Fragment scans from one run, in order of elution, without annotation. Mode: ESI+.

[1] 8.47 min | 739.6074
M/Z | RelativeIntensity
89.059 | 8
101.060 | 3
133.087 | 10
145.124 | 4
147.102 | 8
177.113 | 7
184.073 | 100
185.076 | 5
191.130 | 5
213.110 | 4
381.299 | 19
382.298 | 4
601.524 | 3
737.445 | 59

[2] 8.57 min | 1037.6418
M/Z | RelativeIntensity
103.075 | 1
133.086 | 3
145.091 | 1
145.122 | 1
147.050 | 3
159.137 | 2
177.113 | 2
184.073 | 6
189.111 | 1
205.140 | 1
239.155 | 1
593.354 | 1
745.413 | 1
1037.638 | 100

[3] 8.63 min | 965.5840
M/Z | RelativeIntensity
89.056 | 2
133.086 | 7
147.106 | 2
173.118 | 3
184.073 | 8
191.127 | 5
203.130 | 2
221.137 | 3
244.164 | 2
271.192 | 2
467.258 | 2
507.287 | 3
723.437 | 2
965.581 | 100

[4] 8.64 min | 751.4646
M/Z | RelativeIntensity
89.059 | 3
101.059 | 2
103.075 | 3
133.085 | 8
147.100 | 4
177.112 | 4
184.073 | 18
191.127 | 5
361.274 | 4
362.274 | 2
392.294 | 2
481.275 | 2
749.452 | 2
751.462 | 100

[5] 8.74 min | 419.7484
M/Z | RelativeIntensity
124.998 | 30
140.984 | 20
157.015 | 25
163.016 | 68
166.997 | 19
184.074 | 100
185.013 | 18
189.004 | 22
199.021 | 18
203.003 | 16
211.026 | 16
223.028 | 16
241.034 | 15
358.171 | 16

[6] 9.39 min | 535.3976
M/Z | RelativeIntensity
211.108 | 3
282.215 | 2
282.275 | 12
298.282 | 4
299.302 | 4
326.314 | 2
363.170 | 3
535.394 | 100

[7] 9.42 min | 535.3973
M/Z | RelativeIntensity
123.088 | 3
251.062 | 3
281.293 | 10
282.281 | 27
283.286 | 4
300.305 | 3
307.108 | 5
363.172 | 9
535.400 | 100

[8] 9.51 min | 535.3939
M/Z | RelativeIntensity
211.094 | 32
251.129 | 16
253.044 | 78
254.039 | 18
282.278 | 35
299.303 | 7
309.105 | 59
310.105 | 10
325.309 | 34
363.174 | 10
365.167 | 66
366.178 | 10
421.229 | 13
535.401 | 100

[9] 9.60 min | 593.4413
M/Z | RelativeIntensity
85.061 | 2
189.114 | 3
251.047 | 3
283.258 | 4
297.166 | 31
297.267 | 9
298.171 | 6
298.285 | 4
310.309 | 14
311.312 | 4
337.197 | 6
338.202 | 4
420.236 | 3
593.439 | 100

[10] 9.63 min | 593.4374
M/Z | RelativeIntensity
269.128 | 6
297.165 | 18
297.280 | 21
299.284 | 6
307.113 | 20
327.343 | 7
337.203 | 16
337.236 | 7
363.170 | 31
364.177 | 14
419.233 | 12
420.230 | 6
497.274 | 11
593.432 | 100

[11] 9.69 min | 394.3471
M/Z | RelativeIntensity
86.095 | 3
121.098 | 3
134.097 | 21
135.096 | 3
149.021 | 3
150.005 | 3
184.074 | 12
264.263 | 5
322.261 | 5
323.264 | 4
394.345 | 100

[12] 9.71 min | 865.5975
M/Z | RelativeIntensity
133.084 | 3
147.100 | 2
184.071 | 6
199.092 | 3
213.110 | 3
219.153 | 2
243.124 | 2
345.185 | 3
353.219 | 2
553.334 | 4
554.343 | 3
609.363 | 2
862.632 | 2
865.599 | 100

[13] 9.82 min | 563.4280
M/Z | RelativeIntensity
95.082 | 10
137.129 | 6
147.103 | 5
281.296 | 6
282.224 | 5
282.279 | 64
299.310 | 12
309.326 | 15
310.310 | 55
311.310 | 8
327.333 | 8
560.518 | 6
561.477 | 7
563.427 | 100

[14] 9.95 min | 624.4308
M/Z | RelativeIntensity
393.967 | 5
413.975 | 2
415.968 | 2
455.988 | 3
475.994 | 4
477.992 | 6
540.007 | 13
558.020 | 5
622.030 | 100

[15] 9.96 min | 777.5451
M/Z | RelativeIntensity
117.088 | 4
133.080 | 5
146.979 | 6
184.073 | 70
185.076 | 5
205.147 | 4
385.269 | 9
387.290 | 4
481.271 | 5
521.311 | 6
575.498 | 5
597.492 | 8
722.488 | 5
777.552 | 100

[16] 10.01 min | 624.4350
M/Z | RelativeIntensity
331.952 | 2
393.971 | 4
413.977 | 3
455.988 | 3
475.993 | 4
477.992 | 7
540.007 | 17
558.017 | 4
621.471 | 3
622.030 | 100
622.471 | 2

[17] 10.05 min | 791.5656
M/Z | RelativeIntensity
133.083 | 2
164.005 | 3
177.118 | 2
184.074 | 100
185.077 | 8
213.111 | 3
649.512 | 6
650.528 | 3
651.529 | 2
789.545 | 2
791.567 | 49

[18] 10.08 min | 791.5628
M/Z | RelativeIntensity
164.009 | 1
184.073 | 27
185.051 | 1
185.076 | 3
467.271 | 1
535.385 | 1
627.539 | 1
649.525 | 1
650.512 | 1
651.536 | 1
747.487 | 1
788.617 | 1
789.552 | 1
791.564 | 100

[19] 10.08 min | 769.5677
M/Z | RelativeIntensity
184.074 | 100
189.112 | 18
239.162 | 12
257.176 | 27
258.179 | 9
325.306 | 35
326.316 | 10
341.304 | 35
427.265 | 26
495.402 | 15
513.341 | 13
627.536 | 73
628.539 | 33
629.536 | 16

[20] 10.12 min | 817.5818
M/Z | RelativeIntensity
133.089 | 6
146.984 | 9
184.072 | 100
185.081 | 13
231.140 | 4
235.151 | 4
249.169 | 7
271.151 | 5
345.184 | 4
814.542 | 5
815.547 | 8
816.041 | 5
817.582 | 95

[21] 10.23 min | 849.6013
M/Z | RelativeIntensity
184.070 | 4
213.113 | 3
283.263 | 4
297.274 | 2
311.299 | 2
359.027 | 2
466.775 | 2
553.261 | 2
553.333 | 6
554.333 | 5
593.360 | 6
594.382 | 3
595.372 | 3
849.613 | 100

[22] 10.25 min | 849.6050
M/Z | RelativeIntensity
103.076 | 4
129.092 | 2
184.077 | 7
297.161 | 3
297.279 | 3
535.316 | 2
535.403 | 4
536.415 | 2
537.395 | 2
553.338 | 4
593.359 | 3
594.372 | 2
847.592 | 2
849.611 | 100

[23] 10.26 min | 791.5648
M/Z | RelativeIntensity
78.006 | 3
89.060 | 9
184.029 | 4
184.074 | 100
185.077 | 7
186.080 | 4
222.133 | 4
297.285 | 3
325.300 | 4
507.325 | 3
649.518 | 3
788.565 | 3
791.563 | 25

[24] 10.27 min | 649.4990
M/Z | RelativeIntensity
184.076 | 47
264.263 | 100
282.277 | 49
475.326 | 47

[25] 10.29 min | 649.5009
M/Z | RelativeIntensity
264.265 | 12
325.324 | 4
365.231 | 4
415.254 | 4
649.506 | 100

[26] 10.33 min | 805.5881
M/Z | RelativeIntensity
86.100 | 3
125.000 | 3
146.981 | 12
159.137 | 3
184.073 | 100
185.075 | 3
186.128 | 3
481.280 | 4
621.483 | 5
623.511 | 4
745.476 | 3
747.489 | 3
803.556 | 3
805.581 | 39

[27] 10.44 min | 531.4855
M/Z | RelativeIntensity
531.340 | 14
531.401 | 6
531.484 | 100

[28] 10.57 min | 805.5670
M/Z | RelativeIntensity
146.980 | 27
184.073 | 100
185.066 | 7
311.297 | 7
601.508 | 7
621.484 | 13
622.481 | 11
623.496 | 7
623.521 | 8
624.508 | 10
639.497 | 10
745.479 | 11
747.492 | 17
748.489 | 6

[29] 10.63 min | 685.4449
M/Z | RelativeIntensity
184.067 | 4
315.192 | 5
326.315 | 4
685.439 | 100

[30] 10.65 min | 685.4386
M/Z | RelativeIntensity
683.536 | 1
685.438 | 100

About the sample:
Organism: Homo sapiens
Mass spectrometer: maXis
Material: plasma
Data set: S aureus infection biomarkers
